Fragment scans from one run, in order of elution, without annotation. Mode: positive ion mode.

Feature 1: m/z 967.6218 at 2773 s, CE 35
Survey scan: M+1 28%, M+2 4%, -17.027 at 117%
310.078 100 / 591.932 18 / 642.982 52 / 681.243 18 / 685.614 92 / 698.141 35 / 725.490 48 / 853.522 18

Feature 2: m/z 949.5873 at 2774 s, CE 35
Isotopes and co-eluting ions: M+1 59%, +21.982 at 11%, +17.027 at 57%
581.647 100 / 668.283 41 / 737.238 49 / 933.611 83

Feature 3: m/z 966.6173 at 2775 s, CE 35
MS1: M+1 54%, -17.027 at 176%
683.514 18 / 686.375 100 / 688.456 92 / 712.412 30 / 749.489 72 / 800.938 48 / 835.756 53 / 854.612 53 / 948.665 13

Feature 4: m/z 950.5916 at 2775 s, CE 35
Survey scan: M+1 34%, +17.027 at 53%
473.741 16 / 553.141 20 / 571.950 100

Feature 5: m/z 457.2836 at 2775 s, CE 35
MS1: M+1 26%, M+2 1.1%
155.040 5 / 197.097 28 / 215.050 7 / 281.136 15 / 285.154 51 / 369.250 100

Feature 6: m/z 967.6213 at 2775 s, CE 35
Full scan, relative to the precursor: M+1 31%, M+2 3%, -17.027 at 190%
557.286 12 / 630.312 84 / 687.290 24 / 740.145 58 / 847.256 39 / 863.664 100

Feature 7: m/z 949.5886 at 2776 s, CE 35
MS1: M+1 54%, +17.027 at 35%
431.155 16 / 716.452 8 / 917.485 25 / 931.628 7 / 933.808 47 / 941.381 100

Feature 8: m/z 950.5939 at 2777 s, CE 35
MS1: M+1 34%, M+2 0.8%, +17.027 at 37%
613.528 43 / 621.739 100 / 697.487 30 / 788.089 82 / 866.357 76

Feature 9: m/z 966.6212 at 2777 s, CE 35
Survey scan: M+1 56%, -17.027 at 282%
683.549 42 / 712.104 22 / 852.742 34 / 854.405 24 / 880.869 52 / 915.245 100 / 948.594 79

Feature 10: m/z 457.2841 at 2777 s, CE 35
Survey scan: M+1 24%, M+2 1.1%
155.169 10 / 196.980 40 / 281.083 12 / 285.078 76 / 369.149 100

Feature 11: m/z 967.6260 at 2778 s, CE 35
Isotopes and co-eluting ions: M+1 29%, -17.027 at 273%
493.468 38 / 796.706 14 / 808.737 41 / 828.594 27 / 853.732 95 / 862.566 29 / 881.167 100

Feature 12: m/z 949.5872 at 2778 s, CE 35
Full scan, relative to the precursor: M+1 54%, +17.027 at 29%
449.352 34 / 457.070 24 / 478.335 100 / 591.161 39 / 598.632 84 / 650.955 18 / 669.720 29 / 685.500 27 / 688.744 14 / 777.049 70 / 890.578 19 / 913.062 10 / 922.040 24 / 931.477 16

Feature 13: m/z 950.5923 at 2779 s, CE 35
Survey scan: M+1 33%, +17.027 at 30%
429.702 39 / 541.157 16 / 583.826 100 / 612.580 21 / 737.279 73 / 765.411 46 / 783.400 31 / 787.776 31 / 788.495 23 / 792.977 82 / 888.320 87

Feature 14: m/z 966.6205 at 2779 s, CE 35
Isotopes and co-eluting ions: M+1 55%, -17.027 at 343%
358.871 100 / 519.372 18 / 592.261 16 / 686.170 11 / 711.300 26 / 803.318 30 / 847.610 36 / 852.561 75 / 853.407 40 / 880.897 22 / 881.766 13 / 948.836 21

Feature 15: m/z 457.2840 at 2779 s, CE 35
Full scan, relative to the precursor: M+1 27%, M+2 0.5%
155.057 14 / 197.135 37 / 281.036 13 / 285.128 61 / 326.931 4 / 369.221 100

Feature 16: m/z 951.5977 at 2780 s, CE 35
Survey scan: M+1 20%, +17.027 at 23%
454.287 23 / 458.249 100 / 461.055 71 / 685.069 27 / 697.542 94 / 789.220 46 / 839.661 39 / 863.431 23 / 934.803 35

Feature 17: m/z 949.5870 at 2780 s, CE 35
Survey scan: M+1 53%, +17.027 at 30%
313.083 19 / 549.999 13 / 604.919 100

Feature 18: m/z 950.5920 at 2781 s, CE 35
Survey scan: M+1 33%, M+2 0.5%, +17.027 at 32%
503.177 67 / 626.379 51 / 654.490 100 / 669.307 11 / 759.536 10 / 783.054 44

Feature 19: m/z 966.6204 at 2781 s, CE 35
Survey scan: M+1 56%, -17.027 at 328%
651.296 39 / 657.387 26 / 685.281 37 / 749.353 12 / 852.531 50 / 948.314 100 / 949.432 41

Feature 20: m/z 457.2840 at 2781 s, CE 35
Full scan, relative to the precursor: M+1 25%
197.062 38 / 280.999 5 / 285.163 56 / 316.179 5 / 350.662 4 / 369.176 100

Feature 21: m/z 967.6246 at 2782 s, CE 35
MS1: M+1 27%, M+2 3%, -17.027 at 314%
535.278 51 / 593.240 70 / 602.515 35 / 627.203 46 / 651.352 55 / 740.309 56 / 853.601 90 / 863.007 100 / 881.723 57 / 932.692 82 / 950.781 76

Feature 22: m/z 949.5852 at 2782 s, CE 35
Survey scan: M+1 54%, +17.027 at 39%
287.130 25 / 449.765 60 / 593.475 37 / 625.169 67 / 630.979 16 / 787.402 100 / 862.707 74 / 931.778 27 / 932.810 76

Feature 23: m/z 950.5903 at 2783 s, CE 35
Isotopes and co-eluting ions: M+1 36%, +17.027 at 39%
316.165 25 / 626.746 28 / 788.398 49 / 789.086 34 / 807.490 48 / 905.621 35 / 932.604 91 / 944.978 100

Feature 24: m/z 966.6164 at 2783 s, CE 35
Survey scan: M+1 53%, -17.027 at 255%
473.229 71 / 592.257 53 / 714.674 100 / 739.359 19 / 749.425 89 / 767.241 49 / 811.804 18 / 852.558 49 / 861.511 20 / 862.683 82 / 863.703 47 / 866.525 78 / 880.537 38 / 910.903 70 / 948.460 68 / 949.392 76 / 951.031 42

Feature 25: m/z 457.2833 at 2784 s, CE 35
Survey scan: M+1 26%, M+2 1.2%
134.946 6 / 196.982 23 / 215.202 4 / 275.156 11 / 285.264 55 / 369.219 100 / 371.103 5

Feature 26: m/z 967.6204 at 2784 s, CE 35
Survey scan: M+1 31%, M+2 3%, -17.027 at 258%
375.345 100 / 464.192 74 / 533.290 98 / 865.524 81 / 913.835 97 / 937.251 87 / 948.531 31

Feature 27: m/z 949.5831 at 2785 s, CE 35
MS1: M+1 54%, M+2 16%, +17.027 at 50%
407.263 28 / 496.075 49 / 566.047 100 / 707.640 20 / 727.309 11 / 733.449 18 / 769.528 23 / 773.521 35 / 787.781 15 / 835.554 6 / 852.536 28 / 891.956 41 / 892.789 12 / 931.991 18 / 932.836 7

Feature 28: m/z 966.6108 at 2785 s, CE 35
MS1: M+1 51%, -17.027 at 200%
309.790 17 / 369.457 24 / 507.268 42 / 525.596 36 / 588.174 19 / 592.413 76 / 608.083 43 / 640.422 17 / 688.727 26 / 750.685 33 / 786.497 52 / 793.041 21 / 793.974 18 / 821.658 27 / 852.801 18 / 894.562 34 / 947.699 19 / 949.213 100

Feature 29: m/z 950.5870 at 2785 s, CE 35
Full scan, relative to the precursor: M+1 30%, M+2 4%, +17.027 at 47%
409.238 33 / 488.339 33 / 626.296 44 / 657.629 15 / 662.386 25 / 690.219 67 / 710.640 20 / 740.658 24 / 749.116 11 / 770.307 13 / 788.560 50 / 791.646 14 / 920.794 23 / 922.384 56 / 923.562 26 / 931.395 100 / 933.590 26

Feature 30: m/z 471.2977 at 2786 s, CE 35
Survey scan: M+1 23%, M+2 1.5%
197.027 93 / 211.197 5 / 215.116 10 / 281.051 13 / 299.146 83 / 351.062 12 / 369.203 100 / 383.165 32

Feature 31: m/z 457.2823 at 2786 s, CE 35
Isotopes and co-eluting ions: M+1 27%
155.021 9 / 196.964 32 / 215.248 6 / 281.002 10 / 284.992 72 / 351.143 6 / 369.132 100 / 439.355 7

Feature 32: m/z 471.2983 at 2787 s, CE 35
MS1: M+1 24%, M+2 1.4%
196.948 88 / 211.053 8 / 215.131 10 / 280.956 10 / 299.108 69 / 351.048 13 / 369.219 100 / 383.265 32

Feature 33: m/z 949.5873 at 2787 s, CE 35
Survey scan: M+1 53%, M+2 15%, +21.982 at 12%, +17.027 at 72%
363.764 20 / 593.519 51 / 625.711 63 / 671.453 65 / 675.508 21 / 706.453 26 / 736.683 17 / 739.474 10 / 751.249 9 / 758.278 13 / 801.532 82 / 831.534 19 / 836.978 19 / 853.789 74 / 891.603 17 / 904.435 54 / 931.852 100

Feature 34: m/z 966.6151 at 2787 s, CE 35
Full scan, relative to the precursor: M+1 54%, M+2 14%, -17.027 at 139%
329.147 11 / 348.985 12 / 431.443 25 / 592.376 42 / 641.338 15 / 683.363 21 / 686.407 35 / 697.305 20 / 740.604 23 / 749.852 33 / 753.706 11 / 777.738 17 / 779.314 23 / 852.528 100 / 853.559 22 / 862.826 23 / 948.987 11 / 949.895 13

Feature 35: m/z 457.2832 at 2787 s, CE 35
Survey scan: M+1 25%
196.916 26 / 285.117 52 / 369.265 100

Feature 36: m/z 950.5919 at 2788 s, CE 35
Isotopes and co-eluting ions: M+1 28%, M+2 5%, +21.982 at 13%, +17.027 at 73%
285.165 18 / 390.797 31 / 456.266 18 / 472.307 40 / 542.148 71 / 547.038 51 / 562.205 26 / 578.676 32 / 593.250 16 / 596.485 9 / 622.086 42 / 695.062 38 / 725.521 62 / 767.649 20 / 810.480 100 / 829.164 36 / 862.460 23 / 932.460 59

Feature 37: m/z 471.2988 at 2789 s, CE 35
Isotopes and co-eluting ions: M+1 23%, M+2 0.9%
155.114 5 / 196.986 100 / 211.099 10 / 215.053 10 / 281.139 13 / 299.129 86 / 351.003 16 / 369.185 98 / 383.208 47

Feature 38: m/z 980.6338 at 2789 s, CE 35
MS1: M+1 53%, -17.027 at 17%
481.476 26 / 506.680 100 / 534.251 40 / 563.460 48 / 598.013 30 / 610.213 34 / 649.967 35 / 683.993 24 / 691.544 23 / 697.540 21 / 702.489 96 / 735.308 74 / 797.973 35 / 879.438 32 / 893.447 36 / 917.910 82 / 935.184 50 / 962.448 23

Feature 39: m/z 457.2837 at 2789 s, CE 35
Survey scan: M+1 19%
155.070 9 / 197.143 37 / 210.961 7 / 271.183 7 / 281.167 8 / 285.169 60 / 299.245 5 / 335.220 5 / 339.318 11 / 354.899 11 / 369.085 100 / 369.713 7 / 397.213 9 / 412.159 6 / 425.333 4 / 439.245 39 / 440.432 5 / 442.312 9

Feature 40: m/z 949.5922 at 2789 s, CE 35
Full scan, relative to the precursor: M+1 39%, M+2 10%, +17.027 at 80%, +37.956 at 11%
479.080 39 / 491.454 45 / 502.507 14 / 558.182 28 / 562.222 23 / 563.380 37 / 593.771 33 / 625.570 51 / 685.451 18 / 722.584 14 / 723.626 45 / 740.620 65 / 787.619 28 / 820.266 100 / 859.973 36 / 863.652 18 / 930.108 23 / 931.934 16

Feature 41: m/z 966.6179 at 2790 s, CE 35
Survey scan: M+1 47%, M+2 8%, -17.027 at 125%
477.275 37 / 486.351 21 / 523.971 33 / 589.391 19 / 592.576 100 / 684.416 21 / 687.453 62 / 688.596 26 / 741.440 66 / 749.617 30 / 790.058 29 / 852.581 65 / 853.766 43 / 862.284 20 / 878.832 19 / 880.321 53 / 933.642 31 / 948.773 32

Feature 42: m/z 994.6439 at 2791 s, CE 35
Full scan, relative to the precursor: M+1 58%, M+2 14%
418.301 38 / 506.119 48 / 570.986 41 / 578.530 24 / 587.329 22 / 698.818 100 / 750.032 65 / 780.799 42 / 785.425 44 / 808.363 47 / 863.499 45 / 876.559 36 / 896.928 22 / 902.737 64 / 906.260 77 / 913.360 31 / 966.668 30 / 976.137 66

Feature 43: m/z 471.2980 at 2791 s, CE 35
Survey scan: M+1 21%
197.039 88 / 211.039 14 / 215.056 8 / 281.155 17 / 299.086 80 / 351.046 11 / 369.119 100 / 383.206 49

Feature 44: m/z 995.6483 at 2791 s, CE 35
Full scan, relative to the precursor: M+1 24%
382.217 13 / 507.369 20 / 601.120 11 / 610.294 28 / 661.544 42 / 699.671 45 / 742.900 28 / 766.686 24 / 864.491 100 / 882.433 34

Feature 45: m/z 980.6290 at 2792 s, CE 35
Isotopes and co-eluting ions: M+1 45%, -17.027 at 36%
323.163 13 / 329.051 18 / 336.706 16 / 411.040 34 / 479.336 26 / 567.188 43 / 682.552 33 / 701.789 9 / 735.985 20 / 737.173 32 / 767.305 19 / 769.741 62 / 937.182 100 / 945.338 11 / 963.572 49

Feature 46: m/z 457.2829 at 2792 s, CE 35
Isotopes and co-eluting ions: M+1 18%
197.076 19 / 240.280 6 / 260.898 4 / 267.247 8 / 285.217 91 / 350.861 9 / 355.108 13 / 369.074 100 / 415.031 9 / 430.212 5 / 440.207 4 / 452.860 11

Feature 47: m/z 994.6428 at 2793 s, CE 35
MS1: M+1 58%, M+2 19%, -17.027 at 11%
348.313 69 / 507.319 15 / 523.421 12 / 594.462 56 / 698.933 47 / 738.254 20 / 772.596 15 / 780.147 43 / 822.709 36 / 831.543 100 / 854.406 15 / 882.241 62 / 966.530 12 / 967.812 17 / 976.504 79

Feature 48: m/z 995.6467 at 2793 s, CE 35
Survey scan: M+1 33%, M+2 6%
433.305 45 / 477.244 21 / 685.817 28 / 769.071 9 / 776.153 7 / 858.505 64 / 964.676 32 / 967.534 100

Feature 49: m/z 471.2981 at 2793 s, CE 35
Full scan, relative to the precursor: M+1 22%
155.042 5 / 197.074 75 / 211.106 18 / 215.197 9 / 280.968 18 / 285.204 5 / 299.187 100 / 351.024 15 / 369.221 86 / 383.185 80

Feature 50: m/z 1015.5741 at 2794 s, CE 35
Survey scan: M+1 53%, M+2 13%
496.420 74 / 754.529 40 / 755.367 24 / 983.797 33 / 997.378 100

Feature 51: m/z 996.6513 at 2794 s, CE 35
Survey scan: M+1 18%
327.057 16 / 329.153 100 / 333.276 26 / 335.204 18 / 353.104 16 / 399.294 16 / 471.818 20 / 476.992 54 / 529.237 35 / 611.420 18 / 697.040 42 / 744.272 29 / 759.342 30 / 775.686 19 / 831.709 18 / 875.261 96 / 915.251 29 / 979.294 73

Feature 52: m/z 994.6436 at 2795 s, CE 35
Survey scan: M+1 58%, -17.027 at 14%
518.621 81 / 596.055 76 / 733.628 100 / 737.413 40 / 738.452 20 / 779.885 61 / 822.451 16 / 936.905 25

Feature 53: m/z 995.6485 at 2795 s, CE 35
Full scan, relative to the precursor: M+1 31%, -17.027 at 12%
420.066 14 / 490.705 24 / 506.600 28 / 520.434 39 / 525.613 100 / 804.307 17 / 824.087 53 / 863.337 17 / 932.011 64 / 977.188 44

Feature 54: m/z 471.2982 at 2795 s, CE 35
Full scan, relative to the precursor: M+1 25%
155.116 6 / 196.986 90 / 210.903 10 / 215.120 7 / 281.044 12 / 285.270 5 / 299.194 100 / 350.945 9 / 369.111 88 / 382.705 8 / 383.324 64

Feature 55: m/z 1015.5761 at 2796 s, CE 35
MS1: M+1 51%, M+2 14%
492.508 91 / 497.540 67 / 627.457 100 / 733.436 93 / 757.882 50 / 840.254 61 / 868.566 60 / 895.700 35

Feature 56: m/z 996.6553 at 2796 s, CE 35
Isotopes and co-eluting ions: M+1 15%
309.332 52 / 477.219 29 / 485.015 36 / 507.988 14 / 521.587 14 / 541.484 21 / 610.935 27 / 697.043 14 / 699.509 13 / 752.444 62 / 785.318 12 / 810.772 15 / 875.245 100 / 917.296 34 / 936.718 30 / 960.804 63 / 977.791 23 / 978.714 36

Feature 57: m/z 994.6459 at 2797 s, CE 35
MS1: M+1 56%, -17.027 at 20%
778.962 58 / 863.669 66 / 932.469 100 / 967.594 89

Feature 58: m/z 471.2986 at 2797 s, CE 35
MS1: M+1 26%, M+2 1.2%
155.152 8 / 196.927 79 / 211.021 10 / 215.146 7 / 280.929 15 / 285.139 8 / 299.174 90 / 351.046 11 / 369.166 100 / 383.164 72

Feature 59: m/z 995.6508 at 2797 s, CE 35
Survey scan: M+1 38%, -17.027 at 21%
495.585 42 / 506.482 79 / 507.301 61 / 638.710 100 / 833.530 83

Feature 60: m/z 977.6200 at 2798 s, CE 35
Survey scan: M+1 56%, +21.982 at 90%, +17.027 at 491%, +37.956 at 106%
596.219 31 / 600.903 100 / 716.844 45 / 763.592 65 / 945.329 26 / 960.278 43

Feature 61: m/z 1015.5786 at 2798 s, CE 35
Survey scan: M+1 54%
423.124 51 / 470.062 50 / 496.259 93 / 525.196 100 / 675.982 83 / 777.534 44 / 883.577 49 / 901.849 73 / 971.999 60 / 999.880 58

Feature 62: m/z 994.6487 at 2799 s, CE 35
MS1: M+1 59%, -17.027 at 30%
399.217 15 / 681.216 13 / 686.520 43 / 713.605 20 / 715.501 51 / 838.110 100 / 863.412 49

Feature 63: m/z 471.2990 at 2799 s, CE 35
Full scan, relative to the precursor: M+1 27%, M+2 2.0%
196.979 64 / 211.023 8 / 215.007 9 / 281.003 14 / 299.109 100 / 350.795 11 / 369.168 88 / 383.120 60

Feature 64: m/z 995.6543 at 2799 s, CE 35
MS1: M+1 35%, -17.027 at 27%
573.642 16 / 683.463 56 / 713.632 76 / 733.641 75 / 833.329 56 / 864.463 23 / 882.812 100 / 966.873 91

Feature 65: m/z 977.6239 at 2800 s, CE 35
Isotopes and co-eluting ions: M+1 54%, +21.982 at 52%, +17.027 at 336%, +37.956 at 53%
528.149 100 / 697.251 50

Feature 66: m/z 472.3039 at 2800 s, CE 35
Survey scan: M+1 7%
196.933 33 / 198.023 21 / 210.949 8 / 212.063 5 / 281.160 7 / 282.102 5 / 299.171 41 / 300.177 60 / 315.201 46 / 369.314 19 / 370.239 67 / 383.280 16 / 384.247 44 / 441.164 100

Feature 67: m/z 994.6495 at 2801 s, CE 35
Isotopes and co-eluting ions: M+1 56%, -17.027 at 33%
460.132 9 / 779.714 15 / 850.666 100

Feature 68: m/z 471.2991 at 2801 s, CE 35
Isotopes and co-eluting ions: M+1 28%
155.170 9 / 197.072 67 / 210.991 17 / 215.081 11 / 280.917 17 / 285.243 9 / 299.106 100 / 350.708 11 / 369.193 97 / 383.212 69

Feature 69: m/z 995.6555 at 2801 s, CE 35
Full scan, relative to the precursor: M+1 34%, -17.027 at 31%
333.238 40 / 525.073 87 / 666.530 8 / 683.211 100 / 751.149 8 / 823.247 79 / 977.577 19 / 978.346 38

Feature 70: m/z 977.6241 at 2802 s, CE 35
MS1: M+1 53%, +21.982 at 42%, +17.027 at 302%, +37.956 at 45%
816.331 100 / 959.513 38

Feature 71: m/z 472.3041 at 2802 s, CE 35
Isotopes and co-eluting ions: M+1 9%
196.991 53 / 198.061 25 / 211.020 5 / 215.168 6 / 281.152 4 / 282.218 5 / 291.252 4 / 299.056 29 / 300.224 43 / 315.216 52 / 352.074 6 / 369.385 15 / 370.117 59 / 383.119 8 / 384.305 56 / 441.204 100

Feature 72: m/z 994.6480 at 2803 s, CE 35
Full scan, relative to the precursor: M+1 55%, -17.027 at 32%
528.588 33 / 571.351 25 / 698.126 44 / 715.442 41 / 718.406 100 / 785.496 60 / 807.904 88 / 863.561 80 / 948.105 31 / 966.374 28

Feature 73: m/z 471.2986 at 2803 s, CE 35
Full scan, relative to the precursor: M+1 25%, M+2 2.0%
155.147 9 / 197.060 89 / 211.014 10 / 215.175 8 / 281.002 14 / 285.133 10 / 299.089 98 / 350.865 17 / 369.226 100 / 383.231 67

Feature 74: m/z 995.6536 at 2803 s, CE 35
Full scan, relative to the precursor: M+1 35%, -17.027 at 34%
506.353 100 / 508.719 100 / 551.188 59 / 660.221 77 / 743.565 55 / 923.463 44

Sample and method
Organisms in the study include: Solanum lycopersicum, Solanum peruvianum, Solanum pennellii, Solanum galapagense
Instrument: LTQ-FT (Thermo Fisher Scientific)
This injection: organism: Solanum pennellii; tissue: fruit; cultivar: LA0716
Project: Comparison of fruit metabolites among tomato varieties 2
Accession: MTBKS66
